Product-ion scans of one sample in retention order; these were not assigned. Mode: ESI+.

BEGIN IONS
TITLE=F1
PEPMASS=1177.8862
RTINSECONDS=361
339.2682 16
340.2704 5
357.2820 100
358.2834 66
359.2850 7
375.2901 19
376.2923 5
785.5964 77
786.5991 59
787.5995 15
END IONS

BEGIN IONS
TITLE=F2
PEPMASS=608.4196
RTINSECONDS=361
147.1196 8
149.1302 7
189.1646 8
195.1356 5
215.1796 5
221.1560 6
261.1797 10
275.1969 8
321.2575 4
339.2642 9
357.2767 100
358.2837 32
403.2598 4
412.2668 5
413.2335 7
415.2876 5
421.2838 5
431.2465 24
449.2574 41
450.2640 15
467.2676 21
468.2715 8
469.2825 5
599.9202 4
605.3568 5
608.4175 38
END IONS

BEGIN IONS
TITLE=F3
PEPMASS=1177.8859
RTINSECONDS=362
339.2683 11
357.2813 100
358.2828 54
359.2850 6
375.2895 18
785.5944 65
786.5967 44
787.5988 9
END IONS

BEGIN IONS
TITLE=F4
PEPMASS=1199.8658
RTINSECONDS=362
415.2823 100
416.2846 23
417.2867 5
433.2931 11
807.5739 37
808.5776 19
809.5783 5
END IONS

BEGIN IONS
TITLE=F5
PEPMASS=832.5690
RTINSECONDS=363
299.2570 39
300.2606 10
357.2780 11
375.2866 4
379.2223 5
383.3299 4
422.2648 10
440.2764 100
441.2795 25
442.2793 4
END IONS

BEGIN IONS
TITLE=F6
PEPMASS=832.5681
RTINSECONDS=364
98.9862 7
155.0099 21
173.0223 5
201.1645 9
216.0620 4
229.0468 14
299.2592 56
300.2526 4
357.2783 15
375.2868 5
379.2223 8
381.2355 4
384.3289 16
422.2633 5
437.1968 7
437.3601 6
440.2768 100
441.2717 42
442.2618 13
443.2794 6
444.2815 5
END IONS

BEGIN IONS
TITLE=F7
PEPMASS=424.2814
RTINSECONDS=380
155.0078 5
177.1525 5
252.2678 30
253.2718 6
265.1535 6
270.2782 10
271.2835 5
283.2652 6
350.2416 6
381.2403 7
387.2939 5
406.2761 18
424.2847 100
END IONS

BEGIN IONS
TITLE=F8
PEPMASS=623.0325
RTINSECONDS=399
155.0124 56
267.9388 26
289.9406 28
331.9529 39
373.9557 29
393.9702 28
415.9683 46
455.9897 62
475.9905 45
477.9844 32
540.0118 100
558.0129 29
621.3082 37
623.0343 95
END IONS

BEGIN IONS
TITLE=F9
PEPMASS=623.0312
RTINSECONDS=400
211.0302 34
329.9647 43
331.9560 29
337.2707 34
393.9730 44
413.9821 34
415.9688 33
455.9840 41
457.9731 24
469.2928 33
475.9949 39
540.0101 61
558.0187 40
621.3051 45
623.0315 100
END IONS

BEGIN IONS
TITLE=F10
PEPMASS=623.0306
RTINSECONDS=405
155.0067 41
287.9538 25
311.9490 25
331.9559 77
393.9728 100
455.9884 48
475.9940 46
477.9916 57
540.0101 40
558.0214 36
621.3096 53
623.0297 60
END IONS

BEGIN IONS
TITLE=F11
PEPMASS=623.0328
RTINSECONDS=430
155.0110 31
165.0894 42
242.2807 37
331.9516 31
373.9619 44
391.9645 34
413.9804 26
475.9926 31
477.9943 37
540.0011 85
557.2885 38
558.0123 28
623.0280 100
END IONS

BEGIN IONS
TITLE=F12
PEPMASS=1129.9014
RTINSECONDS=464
195.1379 4
323.2734 6
341.2849 13
359.2959 100
360.2986 22
735.5936 7
753.6057 39
754.6083 21
755.6107 6
END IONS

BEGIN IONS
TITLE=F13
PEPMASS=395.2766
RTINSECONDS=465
169.0272 7
173.0927 4
359.2946 6
393.2364 10
395.2776 100
END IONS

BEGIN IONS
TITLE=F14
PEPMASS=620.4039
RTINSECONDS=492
332.9411 36
351.9598 35
393.9655 58
455.9787 23
475.9989 26
477.9941 22
540.0049 44
558.0256 44
561.3954 35
620.4039 100
END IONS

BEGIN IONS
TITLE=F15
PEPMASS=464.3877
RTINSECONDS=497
151.0768 4
165.0905 100
166.0947 14
312.2312 7
321.2565 5
326.2516 11
345.2782 4
380.2952 6
427.3529 14
429.3647 4
464.3883 32
END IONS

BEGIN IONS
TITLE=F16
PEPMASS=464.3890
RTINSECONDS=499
137.0937 5
165.0908 100
166.0939 11
205.1216 6
312.2325 10
380.2902 7
427.3558 11
428.3596 9
464.3883 27
END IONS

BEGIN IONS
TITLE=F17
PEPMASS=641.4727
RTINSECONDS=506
165.0901 6
177.1141 5
274.0676 4
309.2787 9
321.2412 10
343.2215 100
344.2247 24
345.2069 4
345.2386 5
621.4666 9
622.4736 5
END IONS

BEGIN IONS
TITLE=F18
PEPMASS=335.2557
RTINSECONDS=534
176.9856 7
333.2411 5
335.2554 100
END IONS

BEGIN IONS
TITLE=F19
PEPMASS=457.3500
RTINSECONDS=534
109.1007 8
115.0368 6
180.1099 5
191.1774 19
203.1847 4
205.1172 4
249.1831 4
250.1904 4
440.3668 4
457.3507 100
END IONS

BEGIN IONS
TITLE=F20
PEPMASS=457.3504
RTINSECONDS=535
109.1036 2
115.0372 6
123.1175 1
149.1291 2
191.1807 2
211.2056 6
212.2091 1
229.2156 13
247.2290 2
249.1860 2
440.3672 1
455.4239 2
457.3507 100
END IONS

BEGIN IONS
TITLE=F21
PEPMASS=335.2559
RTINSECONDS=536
248.2415 8
333.2392 9
333.2758 7
335.2550 100
END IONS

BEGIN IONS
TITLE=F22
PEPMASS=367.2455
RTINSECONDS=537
301.1441 6
319.1548 6
339.1642 5
365.2685 26
367.2454 100
END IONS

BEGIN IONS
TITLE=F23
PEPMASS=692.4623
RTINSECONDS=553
313.2728 12
314.2802 16
331.2816 22
353.2651 27
362.3036 28
363.2918 15
364.2943 17
634.4576 13
689.4985 13
692.4636 100
END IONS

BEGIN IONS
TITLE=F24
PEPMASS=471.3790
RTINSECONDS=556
140.0664 5
435.2842 6
471.3816 100
END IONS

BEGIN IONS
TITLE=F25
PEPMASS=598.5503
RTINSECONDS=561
140.0663 4
149.1316 9
182.1554 8
200.1644 76
201.1645 10
202.1713 6
233.1719 4
265.2516 5
271.2370 5
283.2650 4
297.2759 12
298.2514 4
298.2805 5
333.2465 4
364.3534 4
382.3659 9
383.3698 5
399.3892 4
598.5501 100
END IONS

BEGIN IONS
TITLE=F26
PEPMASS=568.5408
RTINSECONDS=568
113.0942 5
123.0472 5
131.0700 4
152.0050 13
170.1539 73
171.1561 13
184.1691 10
194.0119 3
211.0429 27
265.2525 4
297.2763 5
309.2793 4
339.2899 5
375.3283 8
376.3326 4
382.3644 7
456.4559 3
551.5227 3
568.5413 100
END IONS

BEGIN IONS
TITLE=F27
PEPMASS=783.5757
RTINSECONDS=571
184.0735 50
185.0797 6
213.1664 4
241.1960 5
245.1531 4
247.1667 7
261.1789 5
319.2395 7
337.2484 6
355.2624 100
356.2645 28
357.2726 16
373.2743 17
374.2785 5
729.5419 11
730.5451 6
747.5591 10
748.5590 5
765.5696 9
766.5648 4
767.5654 5
783.5738 5
END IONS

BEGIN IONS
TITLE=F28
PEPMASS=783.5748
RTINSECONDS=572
125.0013 6
146.9831 6
161.1296 9
184.0726 100
185.0751 5
261.1911 4
355.2619 42
356.2659 21
357.2783 5
358.2755 7
373.2708 15
486.2750 4
711.5277 6
729.5487 9
730.5434 7
748.5649 4
765.5660 7
END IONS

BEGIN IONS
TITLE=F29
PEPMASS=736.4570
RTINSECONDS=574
144.0089 5
162.0225 19
165.0917 41
166.0934 7
179.0475 38
180.0511 5
181.0447 5
184.0737 31
215.0489 6
233.0566 14
245.0609 5
306.2777 19
308.0914 100
309.0952 19
310.0925 8
337.2714 10
379.2829 35
380.2870 10
429.3689 5
607.4110 6
734.5629 8
736.4578 26
END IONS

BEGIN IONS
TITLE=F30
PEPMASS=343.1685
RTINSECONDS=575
136.9906 5
148.9997 6
153.0172 3
161.0173 3
163.0197 6
165.0912 3
173.0367 7
177.0325 10
187.0547 13
193.0425 6
200.0645 4
201.0762 4
213.0700 5
215.0828 4
227.0835 6
228.0927 4
229.0984 7
231.0994 4
253.2522 6
255.0815 6
297.1638 24
298.1627 13
299.1630 14
300.1644 5
325.1605 11
326.1581 5
327.2920 8
343.1679 100
END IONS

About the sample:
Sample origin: Homo sapiens
Mass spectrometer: maXis
Study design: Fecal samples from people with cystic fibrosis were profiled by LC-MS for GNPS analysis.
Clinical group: cystic fibrosis
Material: feces
Dataset: CF Fecal study
